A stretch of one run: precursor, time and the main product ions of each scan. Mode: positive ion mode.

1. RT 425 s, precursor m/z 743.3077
m/z, Intensität
743.3070, 1.00
711.2598, 0.24
539.1851, 0.43
321.2610, 0.49
297.2566, 0.24
296.2590, 0.24
69.0336, 0.08

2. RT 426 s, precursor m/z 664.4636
m/z, Intensität
664.4621, 1.00
647.4448, 0.38
618.5005, 0.03
367.1446, 0.06
349.2386, 0.10
348.2484, 0.06
320.2634, 0.10
320.2467, 0.05
319.2398, 0.05
277.2153, 0.15
265.1672, 0.04
211.1312, 0.03
177.1138, 0.04
133.0854, 0.06

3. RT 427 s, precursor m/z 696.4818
m/z, Intensität
650.4584, 0.12
643.3876, 0.06
633.4973, 0.16
625.4531, 0.15
399.2550, 0.40
399.2182, 1.00
399.1749, 0.14
397.2105, 0.28
381.2368, 0.12
381.2042, 0.60
318.2419, 0.27
318.2108, 0.18
199.0718, 0.13
93.0770, 0.06

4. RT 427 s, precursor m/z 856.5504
m/z, Intensität
856.5522, 0.15
847.4841, 0.15
704.4816, 0.20
687.3063, 0.25
585.2686, 0.19
457.2345, 0.43
457.2010, 0.13
323.1278, 0.39
296.2528, 0.17
291.1034, 0.20
280.2644, 1.00
263.2328, 0.24
193.0857, 0.96
161.0596, 0.28

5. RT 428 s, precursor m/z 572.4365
m/z, Intensität
572.4304, 1.00
555.4024, 0.71
415.2477, 0.07
353.2155, 0.08
296.2619, 0.06
277.2201, 0.06
229.2164, 0.09
177.1118, 0.19
133.0848, 0.30
89.0599, 0.46
87.0443, 0.06
85.1004, 0.09
57.0721, 0.08
45.0358, 0.06

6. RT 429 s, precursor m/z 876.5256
m/z, Intensität
582.2738, 0.03
581.3565, 0.04
581.3137, 0.09
581.2724, 1.00
579.3281, 0.02
318.2404, 0.91
193.0861, 0.14
163.0770, 0.03
161.0597, 0.05
133.0691, 0.02

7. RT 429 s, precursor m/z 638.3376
m/z, Intensität
602.2767, 0.07
585.3953, 0.12
341.3165, 0.26
320.2635, 0.13
318.2313, 0.29
298.2657, 0.15
297.2603, 0.38
296.2610, 1.00
280.2621, 0.10
280.2368, 0.09
279.2437, 0.13
279.2333, 0.12
261.2206, 0.10
80.0503, 0.52

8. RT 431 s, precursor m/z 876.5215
m/z, Intensität
876.5154, 0.10
591.3301, 0.03
582.2684, 0.10
581.2786, 0.86
391.2238, 0.03
318.2400, 1.00
296.2573, 0.04
285.1075, 0.06
193.0858, 0.10
161.0630, 0.04

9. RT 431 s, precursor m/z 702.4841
m/z, Intensität
685.4869, 0.35
685.4593, 1.00
667.6124, 0.14
666.5807, 0.37
657.4807, 0.10
572.3784, 0.21
459.2883, 0.10
402.3547, 0.20
401.3438, 0.08
385.3288, 0.17
384.3176, 0.16
360.2203, 0.12
318.2300, 0.15
227.1759, 0.09

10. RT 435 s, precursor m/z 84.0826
m/z, Intensität
73.9289, 0.04
68.0493, 0.03
57.9349, 0.08
43.0564, 0.15
42.0372, 1.00
41.0416, 0.27

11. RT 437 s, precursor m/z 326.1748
m/z, Intensität
310.1495, 0.57
310.1319, 0.10
296.1282, 1.00
294.1096, 0.15
283.1145, 0.13
282.1135, 0.08
280.1036, 0.07
280.0835, 0.10
278.1178, 0.10
268.0942, 0.13
255.1271, 0.09
109.0639, 0.02
79.0523, 0.03
67.0553, 0.03

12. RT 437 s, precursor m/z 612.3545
m/z, Intensität
517.2872, 0.12
356.0624, 0.11
320.2540, 0.14
318.2360, 1.00
298.2668, 0.32
297.2610, 0.24
296.2596, 0.10
281.0488, 0.14
280.2704, 0.26
279.2391, 0.11
221.0794, 0.12
177.1251, 0.67
163.0756, 0.13
121.0611, 0.21

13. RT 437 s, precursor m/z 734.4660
m/z, Intensität
734.4718, 0.13
439.2275, 0.07
439.2071, 0.33
437.3392, 0.03
437.3230, 0.10
318.2508, 0.26
296.2614, 1.00
280.2526, 0.06
279.2299, 0.29
261.2331, 0.11
233.2337, 0.08
219.1024, 0.05
217.1041, 0.10
163.0350, 0.02

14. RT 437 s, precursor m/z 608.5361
m/z, Intensität
469.3234, 0.04
451.3051, 0.03
433.3115, 0.03
423.3280, 0.04
320.2432, 0.02
297.2636, 0.03
296.2588, 1.00
279.2304, 0.19
261.2212, 0.04
243.2079, 0.03
233.2274, 0.12
169.1218, 0.04
127.1110, 0.03
121.1030, 0.02

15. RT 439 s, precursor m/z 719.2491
m/z, Intensität
719.2430, 1.00
701.3873, 0.35
666.6054, 0.94
651.1828, 0.14
645.1883, 0.27
640.4344, 0.34
640.4014, 0.27
424.2177, 0.15
423.1914, 0.15
402.3608, 0.21
385.3422, 0.37
384.3267, 0.24
351.1230, 0.33
214.1421, 0.13

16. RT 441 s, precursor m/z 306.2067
m/z, Intensität
306.2052, 1.00
264.1687, 0.05
222.1149, 0.07
196.0973, 0.06
168.0669, 0.14
162.0576, 0.12
154.0504, 0.33
150.0574, 0.08
148.0414, 0.04
136.0394, 0.11
124.0421, 0.04
123.0316, 0.07
122.0255, 0.04
69.0730, 0.04

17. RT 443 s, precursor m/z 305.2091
m/z, Intensität
229.1896, 0.63
213.2452, 0.20
171.1149, 0.18
136.9217, 0.16
116.9653, 0.45
107.0839, 0.29
95.0874, 0.14
91.0563, 1.00
69.0701, 0.23
58.0690, 0.43

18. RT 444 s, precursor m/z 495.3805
m/z, Intensität
459.2713, 0.19
280.2625, 0.89
263.2404, 0.14
245.2272, 0.63
216.1201, 0.65
185.0829, 0.18
185.0770, 0.08
184.0720, 1.00
181.0927, 0.12
171.0990, 0.15
170.1150, 0.27
165.1590, 0.11
152.1038, 0.11
137.1306, 0.07

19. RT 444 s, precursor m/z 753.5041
m/z, Intensität
723.5922, 0.04
440.2188, 0.12
439.2180, 0.21
383.1508, 0.13
298.2732, 1.00
297.2927, 0.04
297.2649, 0.04
296.2636, 0.04
281.2471, 0.08
280.2645, 0.37
263.2388, 0.07
233.0813, 0.03
198.1829, 0.04
184.1669, 0.07

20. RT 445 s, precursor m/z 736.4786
m/z, Intensität
701.4415, 0.08
461.2078, 0.13
439.2135, 1.00
383.1474, 0.66
308.2948, 0.07
298.2761, 0.74
282.2467, 0.07
281.2479, 0.32
280.2672, 0.85
280.2446, 0.09
263.2336, 0.37
245.2236, 0.12
233.0824, 0.21
198.1805, 0.07

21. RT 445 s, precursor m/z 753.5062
m/z, Intensität
440.2027, 0.04
439.2135, 0.23
383.1530, 0.07
383.1447, 0.06
299.2848, 0.03
298.2740, 1.00
281.2470, 0.10
280.2628, 0.48
263.2387, 0.12
245.2271, 0.10
198.1814, 0.04
186.1522, 0.03
184.1692, 0.06
121.0948, 0.03

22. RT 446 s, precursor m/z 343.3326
m/z, Intensität
281.2410, 0.52
280.2606, 0.96
245.2281, 0.98
200.1649, 0.15
184.1649, 0.28
165.1272, 1.00
159.1136, 0.26
91.0545, 0.59
81.0696, 0.56
80.0473, 0.19
67.0563, 0.42
55.0570, 0.23
46.0689, 0.95

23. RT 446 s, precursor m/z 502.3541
m/z, Intensität
502.3521, 1.00
467.3020, 0.45
439.3340, 0.36
439.3121, 0.93
421.3011, 0.28
393.3167, 0.44
375.3058, 0.27
269.1866, 0.11
261.1940, 0.28
227.1795, 0.16
177.1590, 0.14
119.0849, 0.19
95.0842, 0.15
81.0712, 0.12

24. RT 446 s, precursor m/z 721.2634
m/z, Intensität
721.2688, 0.17
665.1862, 1.00
647.2131, 0.08
647.1918, 0.14
647.1617, 0.12
421.3033, 0.05
381.1412, 0.06
379.1168, 0.15
367.1189, 0.30
355.1640, 0.04
355.1400, 0.04
325.0638, 0.08
299.2567, 0.04
165.0540, 0.04

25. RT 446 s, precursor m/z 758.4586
m/z, Intensität
758.4534, 0.19
723.4483, 0.05
461.2003, 0.12
320.2557, 1.00
319.2163, 0.03

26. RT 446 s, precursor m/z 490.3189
m/z, Intensität
473.3633, 0.37
472.3128, 0.88
455.3552, 0.29
454.3183, 0.22
454.2837, 0.14
436.2736, 0.28
427.3730, 0.35
292.1069, 0.17
274.1111, 0.73
256.0983, 1.00
228.1072, 0.20
195.0358, 0.28
121.0988, 0.15
107.0874, 0.21

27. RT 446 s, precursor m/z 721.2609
m/z, Intensität
721.2542, 0.12
685.4767, 0.05
665.2062, 1.00
647.2202, 0.07
647.2023, 0.31
647.1730, 0.14
439.2258, 0.17
381.1343, 0.24
379.1261, 0.11
367.1287, 0.28
367.1082, 0.15
339.1244, 0.07
325.0752, 0.05
311.0540, 0.11

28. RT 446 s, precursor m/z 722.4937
m/z, Intensität
722.4976, 1.00
705.5256, 0.20
705.4637, 0.13
666.1924, 0.45
647.1844, 0.25
395.1768, 0.15
367.1246, 0.14
318.2395, 0.09
308.2964, 0.13
291.2265, 0.04
191.1028, 0.07
133.0872, 0.12
57.0717, 0.02

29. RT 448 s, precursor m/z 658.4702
m/z, Intensität
658.4766, 0.96
641.4587, 0.08
641.4333, 0.12
640.4750, 0.06
640.3572, 0.12
623.4427, 0.06
587.4164, 0.06
363.2770, 0.11
362.2485, 0.07
346.2836, 0.18
330.1705, 0.06
320.2647, 0.09
318.2430, 0.23
227.2011, 1.00

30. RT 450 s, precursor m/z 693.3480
m/z, Intensität
396.1878, 0.33
395.1941, 0.07
395.1747, 0.09
321.2582, 0.04
320.2710, 0.03
320.2495, 0.07
307.2601, 0.10
245.2296, 0.02
177.0553, 1.00
145.0295, 0.17
117.0368, 0.07

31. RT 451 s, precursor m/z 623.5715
m/z, Intensität
325.3022, 0.08
324.2849, 0.20
309.2921, 0.17
308.2965, 1.00
308.2649, 0.11
298.2740, 0.67
291.2672, 0.28
281.2593, 0.13
281.2370, 0.09
280.2619, 0.38
273.2565, 0.18
263.2387, 0.31
245.2243, 0.13
149.1296, 0.08

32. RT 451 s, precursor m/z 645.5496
m/z, Intensität
600.4188, 0.06
600.3862, 0.08
572.4135, 0.05
349.2950, 0.11
348.2834, 0.82
347.2796, 0.13
346.2649, 0.06
320.2568, 1.00
302.2590, 0.12
261.1520, 0.02
227.1755, 0.02
95.0872, 0.02

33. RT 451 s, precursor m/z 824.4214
m/z, Intensität
824.4189, 0.39
705.3183, 1.00
585.2496, 0.56
527.3228, 0.18
483.1883, 0.40
483.1722, 0.36
451.1610, 0.45
423.1755, 0.32
359.1261, 0.27
321.1106, 0.90
320.2512, 0.21
293.1146, 0.20
289.0837, 0.31
199.0749, 0.27

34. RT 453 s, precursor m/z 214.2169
m/z, Intensität
214.2144, 1.00
88.0755, 0.14
84.9607, 0.17
44.0160, 0.02
43.0566, 0.09

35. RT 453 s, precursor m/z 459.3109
m/z, Intensität
441.3413, 0.10
441.2948, 1.00
423.3226, 0.06
423.2848, 0.18
315.1956, 0.05
235.1341, 0.04
201.1246, 0.05
187.1478, 0.03
167.0709, 0.58
145.0986, 0.07
133.0985, 0.05
113.0216, 0.10
93.0708, 0.04
81.0743, 0.04

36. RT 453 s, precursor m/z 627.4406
m/z, Intensität
349.2821, 0.19
330.3038, 0.09
330.1653, 1.00
298.3025, 0.09
298.2718, 0.93
282.2768, 0.09
280.2699, 0.23
280.2565, 0.25
263.2437, 0.21
196.1381, 0.10
189.0932, 0.10
172.1318, 0.20
159.0783, 0.09
97.1021, 0.10

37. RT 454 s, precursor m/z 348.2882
m/z, Intensität
348.2856, 1.00
210.0634, 0.02
181.0827, 0.04
163.0802, 0.03
133.0643, 0.18
107.0488, 0.15
105.0680, 0.08
91.0577, 0.04
77.0391, 0.01

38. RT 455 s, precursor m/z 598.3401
m/z, Intensität
575.3506, 0.20
575.3032, 0.05
557.3160, 0.88
557.2915, 0.10
513.3275, 0.05
511.3202, 0.08
511.2862, 0.20
493.2929, 0.19
475.2829, 0.11
320.2596, 1.00
280.2634, 0.09
265.2459, 0.07
246.2297, 0.07
84.9615, 0.03

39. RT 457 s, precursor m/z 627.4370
m/z, Intensität
349.3023, 0.25
330.2941, 0.09
330.1700, 0.93
298.2740, 0.76
281.2382, 0.08
280.3258, 0.11
280.2651, 1.00
263.2384, 0.45
245.2256, 0.17
179.1770, 0.08
172.1317, 0.10
163.0785, 0.12
156.1400, 0.15
123.1138, 0.09

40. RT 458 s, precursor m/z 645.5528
m/z, Intensität
349.2838, 0.10
348.2860, 0.98
347.2677, 0.02
346.2625, 0.05
320.2583, 1.00
320.2223, 0.03

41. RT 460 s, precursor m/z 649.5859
m/z, Intensität
631.3846, 0.04
437.3441, 0.09
326.2935, 0.05
324.2876, 1.00
320.2531, 0.08
307.2628, 0.30
289.2546, 0.03
237.1881, 0.02
195.0655, 0.03
177.0570, 0.04
149.1326, 0.03
95.0846, 0.02

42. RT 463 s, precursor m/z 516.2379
m/z, Intensität
499.3451, 0.21
481.3214, 0.07
456.3557, 0.07
437.1893, 0.94
429.1516, 0.13
381.1375, 1.00
238.1309, 0.20
205.0894, 0.18
205.0707, 0.14
203.1145, 0.25
175.0739, 0.08
80.0518, 0.29
71.0871, 0.05

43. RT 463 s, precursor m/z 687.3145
m/z, Intensität
687.3221, 0.21
585.2501, 0.12
483.1929, 0.20
483.1758, 0.62
451.1494, 1.00
436.1261, 0.14
419.1337, 0.33
346.2758, 0.23
322.1152, 0.41
289.0864, 0.28
265.0813, 0.21
199.0746, 0.16
161.0645, 0.23
137.0608, 0.29

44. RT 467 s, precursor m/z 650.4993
m/z, Intensität
650.4971, 1.00
619.2607, 0.04
346.2727, 0.04
327.2507, 0.07
325.2944, 0.12
324.2852, 0.12
308.2676, 0.02
238.1111, 0.04
145.1006, 0.01
122.1041, 0.01
109.1051, 0.02
107.0889, 0.01

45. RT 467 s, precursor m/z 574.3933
m/z, Intensität
574.3965, 1.00
557.2812, 0.46
403.2173, 0.16
177.1103, 0.10
149.0303, 0.13
133.0628, 0.12
119.0850, 0.21
91.0569, 0.02
85.1026, 0.05
73.0326, 0.10
71.0877, 0.02
57.0717, 0.02

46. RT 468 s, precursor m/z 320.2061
m/z, Intensität
285.1726, 0.94
274.2052, 0.02
203.0881, 0.39
137.0114, 0.13
121.0144, 1.00
118.9993, 0.07
104.9854, 0.13
81.0693, 0.02
75.0277, 0.05

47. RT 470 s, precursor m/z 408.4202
m/z, Intensität
362.2492, 0.26
181.0891, 0.37
161.1344, 0.03
149.0213, 0.10
147.0816, 0.20
133.0625, 1.00
132.1430, 0.41
117.0661, 0.09
107.0473, 0.24
105.0716, 0.04
100.1127, 0.23
97.1040, 0.13
95.0811, 0.05
69.0728, 0.18

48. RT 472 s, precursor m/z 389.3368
m/z, Intensität
268.0005, 0.16
207.0292, 0.14
181.0849, 0.40
165.0893, 0.26
163.0705, 0.45
133.0628, 0.23
119.0851, 0.22
105.0698, 0.31
95.0818, 0.29
91.0562, 0.19
67.0547, 0.25
60.0841, 1.00

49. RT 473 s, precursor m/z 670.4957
m/z, Intensität
617.4420, 0.37
359.3759, 1.00
358.3606, 0.90
346.2759, 0.65
276.1936, 0.33
210.1552, 0.29
175.1452, 0.27
127.1086, 0.06
95.0834, 0.05
80.0492, 0.13

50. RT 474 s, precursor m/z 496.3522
m/z, Intensität
496.3544, 0.21
317.2668, 0.12
299.2563, 1.00
243.2505, 0.04
184.0705, 0.64
153.1286, 0.14
145.1031, 0.06
140.1449, 0.03
95.0852, 0.17
87.0458, 0.04
86.0982, 0.11
83.0897, 0.04
80.0512, 0.10
69.0722, 0.04

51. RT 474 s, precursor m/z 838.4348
m/z, Intensität
821.4964, 1.00
753.3438, 0.36
425.1885, 0.09
423.1799, 0.81
353.1347, 0.41
293.1332, 0.45
293.1191, 0.22
209.0870, 0.78
209.0772, 0.38
191.0744, 0.06

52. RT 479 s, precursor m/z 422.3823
m/z, Intensität
405.2253, 0.10
195.0439, 0.29
195.0301, 0.14
181.0804, 0.21
163.0686, 0.13
161.0324, 0.20
147.0769, 0.31
133.0852, 0.24
133.0651, 1.00
116.9675, 0.19
107.0504, 0.64
100.1126, 0.21
88.0776, 0.14
60.0839, 0.16

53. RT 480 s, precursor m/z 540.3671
m/z, Intensität
522.4046, 0.12
228.2311, 1.00
89.0646, 0.02

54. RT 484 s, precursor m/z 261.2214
m/z, Intensität
243.2127, 0.97
147.1109, 0.38
145.0983, 0.32
131.0826, 0.52
121.1001, 0.78
119.0837, 0.36
107.0897, 0.47
95.0817, 0.41
93.0688, 1.00
91.0546, 0.93
81.0687, 0.41
79.0543, 0.76
77.0404, 0.33
67.0553, 0.31

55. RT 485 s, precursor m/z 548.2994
m/z, Intensität
531.3798, 0.05
531.2645, 0.77
411.1819, 0.04
397.2097, 0.05
397.1962, 0.14
307.1142, 0.06
263.1255, 0.12
243.0970, 0.04
237.1658, 0.04
235.1536, 0.08
135.0821, 0.05
133.0623, 0.16
129.0531, 0.05
119.0855, 1.00

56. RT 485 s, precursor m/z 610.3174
m/z, Intensität
531.2739, 1.00
397.1923, 0.25
355.0675, 0.42
333.2411, 0.07
285.3354, 0.07
266.9954, 0.18
263.1290, 0.14
235.1514, 0.15
221.0835, 0.12
133.0650, 0.28
119.0853, 0.85
83.0486, 0.08
80.0502, 0.55
73.0469, 0.05

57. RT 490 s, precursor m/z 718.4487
m/z, Intensität
718.4550, 0.45
701.6119, 0.64
683.6279, 0.03
683.6062, 0.09
683.4921, 0.06
665.5911, 1.00
465.2973, 0.04
401.3472, 0.34
384.3261, 0.26
384.3145, 0.05
195.1131, 0.03

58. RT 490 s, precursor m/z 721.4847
m/z, Intensität
687.5026, 0.20
686.4650, 0.20
685.5135, 0.26
668.6133, 0.51
667.4634, 0.19
451.2155, 1.00
402.3431, 0.20
396.1841, 0.57
395.1834, 0.37
395.1520, 0.22
385.3340, 0.15
384.3420, 0.15
367.1505, 0.67
355.3030, 0.14

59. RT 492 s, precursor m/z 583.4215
m/z, Intensität
565.3848, 1.00
330.1666, 0.38
247.1478, 0.25
135.1188, 0.24
114.0863, 0.11
111.0823, 0.06

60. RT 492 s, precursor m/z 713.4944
m/z, Intensität
713.4873, 0.41
696.4839, 0.69
696.4540, 1.00
695.3970, 0.16
678.5077, 0.14
668.4763, 0.71
583.3834, 0.40
555.3812, 0.32
470.3062, 0.24
442.3082, 0.18
425.3127, 0.19
414.3762, 0.37
357.2150, 0.21
340.2439, 0.25

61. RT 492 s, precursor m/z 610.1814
m/z, Intensität
610.1766, 0.04
592.2617, 0.13
355.0728, 1.00
326.9813, 0.24
281.0498, 0.18
267.0002, 0.03
246.2214, 0.11
233.1807, 0.05
221.0876, 0.16
109.1015, 0.04
95.0894, 0.03
73.0487, 0.11

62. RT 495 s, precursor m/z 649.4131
m/z, Intensität
649.4151, 1.00
631.4655, 0.24
437.3639, 0.15
397.2619, 0.19
396.1809, 0.14
337.3188, 0.09
336.2547, 0.04
205.1647, 0.07
195.0635, 0.56
177.0536, 0.57
163.1486, 0.03
145.0297, 0.11

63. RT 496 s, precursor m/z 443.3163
m/z, Intensität
425.3037, 1.00
343.2274, 0.10
261.1463, 0.03
247.1367, 0.04
235.1332, 0.04
223.1363, 0.04
209.1195, 0.03
181.0868, 0.04
167.0711, 0.94
153.0557, 0.05
147.1191, 0.03
135.0433, 0.04
133.1027, 0.05
113.0242, 0.40

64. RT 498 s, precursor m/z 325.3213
m/z, Intensität
135.1147, 0.04
121.0975, 0.08
119.0822, 0.17
109.0995, 0.04
95.0841, 0.28
93.0709, 0.04
79.0537, 0.20
69.0709, 0.13
55.0560, 0.16
46.0682, 1.00

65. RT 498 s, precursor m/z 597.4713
m/z, Intensität
581.4203, 0.07
535.3593, 0.03
318.2183, 0.98
318.1336, 0.11
302.2458, 1.00
280.2696, 0.19
165.0904, 0.06
89.0596, 0.04

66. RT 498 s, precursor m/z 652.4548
m/z, Intensität
652.4462, 0.41
634.4735, 0.27
373.1904, 0.40
372.1549, 0.24
280.2636, 1.00
263.2349, 0.78
245.2270, 0.46
223.1308, 0.19
181.0837, 0.22
163.0740, 0.33
147.0789, 0.29
133.0658, 0.51
114.0992, 0.15
107.0481, 0.15

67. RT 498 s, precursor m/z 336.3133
m/z, Intensität
336.3090, 1.00
280.2470, 0.27
224.1831, 0.16
222.1703, 0.01
180.1509, 0.02
170.0110, 0.01
168.1244, 0.03
155.1526, 0.05
126.1001, 0.02
124.0876, 0.01
99.0910, 0.02
70.0409, 0.01
68.0252, 0.01
43.0335, 0.01

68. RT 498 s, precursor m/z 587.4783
m/z, Intensität
447.8418, 0.28
337.2151, 0.16
337.1925, 1.00
336.1997, 0.19
308.1859, 0.10
307.2109, 0.08
280.1390, 0.05
230.2460, 0.09
184.0291, 0.08
177.1245, 0.10
158.0089, 0.12
142.9945, 0.07
122.1090, 0.05
95.0866, 0.13

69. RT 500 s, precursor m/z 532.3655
m/z, Intensität
532.3648, 0.32
469.3377, 0.63
451.3146, 0.37
423.3410, 1.00
423.3205, 0.60
409.2691, 0.32
363.3085, 0.67
307.2495, 0.27
224.1278, 0.12
175.1484, 0.16
163.1516, 0.25
119.0863, 0.19
109.1029, 0.16
95.0853, 0.23

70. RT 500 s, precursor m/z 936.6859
m/z, Intensität
936.6720, 0.18
657.4409, 0.21
639.4262, 0.36
601.3722, 0.61
583.3639, 0.21
545.3112, 1.00
527.2986, 0.62
489.2486, 0.70
471.2337, 0.31
433.1817, 0.45
415.1743, 0.33
378.1960, 0.11
323.1862, 0.66
267.1267, 0.29

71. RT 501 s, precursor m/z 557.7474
m/z, Intensität
280.2690, 0.96
279.1759, 0.15
279.1570, 0.38
278.2626, 0.15
278.2458, 0.91
263.2356, 0.30
261.2238, 0.41
243.2143, 0.14
233.2319, 0.21
205.0871, 0.39
173.1379, 0.24
149.0234, 1.00
121.0992, 0.20
81.0698, 0.12

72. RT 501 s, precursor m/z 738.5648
m/z, Intensität
459.3756, 0.04
459.3340, 0.07
459.3089, 0.22
459.2757, 0.02
442.3326, 0.02
441.3371, 0.04
441.2973, 0.02
333.2439, 0.21
315.2329, 1.00
285.2133, 0.04
219.2097, 0.04
191.1040, 0.04
149.1331, 0.03
125.1301, 0.06

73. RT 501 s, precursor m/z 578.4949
m/z, Intensität
439.3662, 0.13
438.8657, 0.49
299.7354, 0.25
299.2596, 0.21
299.2362, 1.00
298.2810, 0.11
283.2498, 0.14
282.2679, 0.21
281.2684, 0.44
280.2669, 0.12
264.2377, 0.12
263.2382, 0.28
149.0212, 0.14
83.0881, 0.11

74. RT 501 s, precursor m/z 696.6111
m/z, Intensität
643.4632, 0.10
417.3520, 0.08
417.3260, 0.05
417.3001, 0.05
417.2551, 0.06
399.3462, 1.00
399.3083, 0.08
381.3324, 0.05
325.3198, 0.11
307.3041, 0.10
302.2502, 0.24
280.2688, 0.07
263.2307, 0.06
143.1088, 0.04

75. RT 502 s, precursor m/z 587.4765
m/z, Intensität
447.8608, 0.32
338.1997, 0.09
337.1916, 1.00
336.1874, 0.16
307.7174, 0.09
242.2583, 0.15
242.2442, 0.41
240.0974, 0.07
184.0318, 0.19
171.0146, 0.08
140.1054, 0.09
126.0892, 0.07
121.1007, 0.07
81.0718, 0.09

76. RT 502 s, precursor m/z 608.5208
m/z, Intensität
329.0087, 0.37
328.0800, 0.22
302.2447, 0.14
280.2592, 0.52
263.2320, 1.00
245.2246, 0.45
219.2126, 0.18
184.1742, 0.06
147.1131, 0.25
123.1118, 0.14
109.1000, 0.09
98.9853, 0.20
95.0828, 0.24
83.0881, 0.11

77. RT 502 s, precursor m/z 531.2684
m/z, Intensität
531.2747, 0.25
252.1696, 0.09
252.1542, 0.11
249.1964, 0.11
224.1271, 0.08
133.0665, 0.11
133.0610, 0.04
119.0848, 1.00
83.0875, 0.07
79.0551, 0.03

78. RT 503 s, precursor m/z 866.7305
m/z, Intensität
727.1087, 0.16
587.9821, 0.22
587.4828, 0.53
587.4548, 0.24
448.3539, 0.19
447.8470, 0.56
438.8632, 0.13
337.1927, 1.00
336.1879, 0.34
307.7258, 0.24
307.2242, 0.13
299.2345, 0.23
263.2405, 0.13
262.2310, 0.12

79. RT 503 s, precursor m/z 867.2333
m/z, Intensität
727.6158, 0.18
588.4796, 0.23
587.9794, 0.76
587.4854, 0.43
448.8466, 0.16
448.3521, 0.38
447.8494, 0.39
339.1863, 0.28
338.1914, 0.22
337.2104, 0.17
337.1905, 1.00
336.1960, 0.16
307.7259, 0.14
262.2299, 0.16

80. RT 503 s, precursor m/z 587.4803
m/z, Intensität
447.8503, 0.37
338.1891, 0.08
337.2039, 0.64
337.1877, 1.00
308.2130, 0.15
265.2430, 0.16
240.0943, 0.12
198.0415, 0.09
184.0054, 0.09
179.1711, 0.09
171.0108, 0.11
123.1179, 0.07
122.1084, 0.10
83.0835, 0.10

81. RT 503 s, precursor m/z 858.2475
m/z, Intensität
579.4928, 0.22
579.2769, 0.05
578.9916, 1.00
578.4916, 0.18
578.4612, 0.08
439.8777, 0.04
439.8607, 0.04
439.3657, 0.51
438.8643, 0.64
353.2701, 0.09
341.0575, 0.03
299.7394, 0.63
299.2364, 0.87

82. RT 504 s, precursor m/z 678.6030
m/z, Intensität
399.3454, 0.21
399.3255, 0.32
399.2501, 0.13
381.3306, 1.00
363.3297, 0.86
345.3110, 0.21
327.2982, 0.23
280.2647, 0.17
245.2268, 0.13
170.0112, 0.07
131.0836, 0.05
97.0617, 0.04
95.0857, 0.09
81.0690, 0.05

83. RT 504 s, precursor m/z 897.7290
m/z, Intensität
880.5903, 0.07
618.4760, 0.11
618.4503, 0.30
618.4188, 0.22
340.2063, 0.04
339.2164, 0.51
338.2115, 1.00
302.2457, 0.04

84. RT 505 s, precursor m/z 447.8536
m/z, Intensität
337.1874, 1.00
337.1689, 0.13
336.1776, 0.04
266.1024, 0.08
240.0903, 0.23
184.0304, 0.25
184.0230, 0.07
170.0156, 0.35
159.1118, 0.05
157.0081, 0.12
135.1162, 0.13
94.0786, 0.05
93.0692, 0.09
81.0701, 0.13

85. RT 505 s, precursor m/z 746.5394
m/z, Intensität
729.4908, 0.13
710.4622, 0.10
701.6218, 0.08
693.4886, 0.07
467.3612, 0.11
467.3287, 1.00
449.3135, 0.08
421.3142, 0.08
384.3296, 0.19
343.2356, 0.07
339.2834, 0.07
302.2448, 0.13
263.2531, 0.03
109.1013, 0.04

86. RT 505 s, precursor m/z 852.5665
m/z, Intensität
852.5753, 0.03
852.5609, 0.21
799.5146, 0.17
781.6200, 0.13
682.3630, 0.12
573.4047, 0.20
573.3044, 0.40
573.2576, 0.03
572.4935, 0.03
555.4260, 0.20
555.2546, 0.03
537.2982, 0.14
313.2935, 0.04
313.2719, 1.00

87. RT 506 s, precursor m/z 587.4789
m/z, Intensität
569.3864, 0.06
447.8439, 0.14
338.1905, 0.12
337.1896, 1.00
308.7292, 0.07
308.2061, 0.15
307.7323, 0.09
307.2110, 0.11
280.2596, 0.05
262.2298, 0.08
226.0808, 0.05
184.0226, 0.10
121.1082, 0.05
95.0851, 0.05

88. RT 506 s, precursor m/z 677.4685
m/z, Intensität
677.4755, 1.00
642.4566, 0.17
547.3099, 0.08
398.3185, 0.08
398.2974, 0.05
398.1733, 0.05
380.3563, 0.05
380.3219, 0.07
281.2643, 0.07
280.2569, 0.09
263.2401, 0.04
177.1150, 0.02
129.0925, 0.06
109.1052, 0.01

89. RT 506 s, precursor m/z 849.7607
m/z, Intensität
832.5875, 0.05
832.5227, 0.09
814.5506, 0.03
571.0062, 0.41
570.5035, 1.00
439.8816, 0.09
431.3791, 0.11
431.3589, 0.04
430.8751, 0.42
303.2492, 0.06
302.2424, 0.13
300.2498, 0.03
291.7393, 0.07
291.2463, 0.24

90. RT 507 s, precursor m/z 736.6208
m/z, Intensität
719.5056, 0.47
593.2460, 0.18
533.2492, 0.22
457.3727, 0.12
457.3249, 0.18
457.2852, 0.14
439.3522, 0.37
411.3640, 0.17
410.3101, 0.14
280.2644, 1.00
263.2337, 0.55
245.2231, 0.22
161.1372, 0.15
109.0998, 0.20

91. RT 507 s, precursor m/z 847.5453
m/z, Intensität
847.5537, 1.00
830.5422, 0.57
830.5033, 0.51
811.6150, 0.17
717.4155, 0.05
660.4154, 0.45
660.3887, 0.88
615.3693, 0.15
547.3177, 0.11
529.2969, 0.18
499.3816, 0.18

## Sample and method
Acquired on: TripleTOF 5600
Sample: method: positive mode, TripleTOF 5600; run type: pooled QC
Title: Nitrogen deposition soil samples
Keywords: untargeted soil metabolomics
MassIVE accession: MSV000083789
